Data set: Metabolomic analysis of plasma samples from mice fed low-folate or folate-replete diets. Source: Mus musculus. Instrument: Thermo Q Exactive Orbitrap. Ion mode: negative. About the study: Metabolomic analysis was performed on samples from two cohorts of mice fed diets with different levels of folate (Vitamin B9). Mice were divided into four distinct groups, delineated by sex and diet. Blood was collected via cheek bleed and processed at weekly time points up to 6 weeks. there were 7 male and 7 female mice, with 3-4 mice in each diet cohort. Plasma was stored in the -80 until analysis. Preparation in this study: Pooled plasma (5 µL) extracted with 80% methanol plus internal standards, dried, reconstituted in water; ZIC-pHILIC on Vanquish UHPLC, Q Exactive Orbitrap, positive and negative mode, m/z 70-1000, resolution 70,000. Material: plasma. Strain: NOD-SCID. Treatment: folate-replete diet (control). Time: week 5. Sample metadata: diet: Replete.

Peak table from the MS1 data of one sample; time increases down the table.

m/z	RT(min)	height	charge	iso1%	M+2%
175.062	6.25	2.6e4	-	-	-
493.146	6.27	6.3e4	-	-	-
320.163	6.27	3.2e4	-	-	-
182.083	6.27	2.9e4	-	-	-
221.183	6.27	2.8e4	-	-	-
161.046	6.29	2.1e5	-	-	-
215.838	6.29	1.0e5	-	-	-
319.078	6.29	7.8e4	-	-	-
203.071	6.29	6.7e4	-	-	-
226.802	6.29	5.4e4	-	-	-
325.092	6.29	4.4e4	-	-	-
396.117	6.29	3.9e4	-	-	-
359.133	6.29	3.2e4	-	-	-
199.955	6.29	2.5e4	-	-	-
119.035	6.31	3.0e5	-	-	-
289.141	6.31	1.9e5	-	-	-
136.864	6.31	1.4e5	-	-	-
465.306	6.31	6.8e4	-	-	-
300.987	6.31	6.0e4	-	-	-
224.804	6.31	5.6e4	-	-	-
299.069	6.31	5.4e4	-	-	-
217.836	6.31	4.9e4	-	-	-
225.089	6.31	4.2e4	-	-	-
116.080	6.31	3.4e4	-	-	-
311.170	6.31	2.8e4	-	-	-
126.905	6.33	1.3e5	-	-	-
150.018	6.33	7.4e4	-	-	-
303.001	6.33	7.1e4	-	-	-
303.998	6.33	5.6e4	-	-	-
223.009	6.33	5.4e4	-	-	-
100.041	6.33	5.1e4	-	-	-
128.031	6.33	5.0e4	-	-	-
128.032	6.33	4.0e4	-	-	-
269.104	6.33	3.6e4	-	-	-
216.969	6.33	2.8e4	-	-	-
251.166	6.33	2.8e4	-	-	-
134.865	6.35	2.9e5	-	-	-
205.090	6.35	8.1e4	-	-	-
131.010	6.35	5.8e4	-	-	-
295.229	6.35	4.0e4	-	-	-
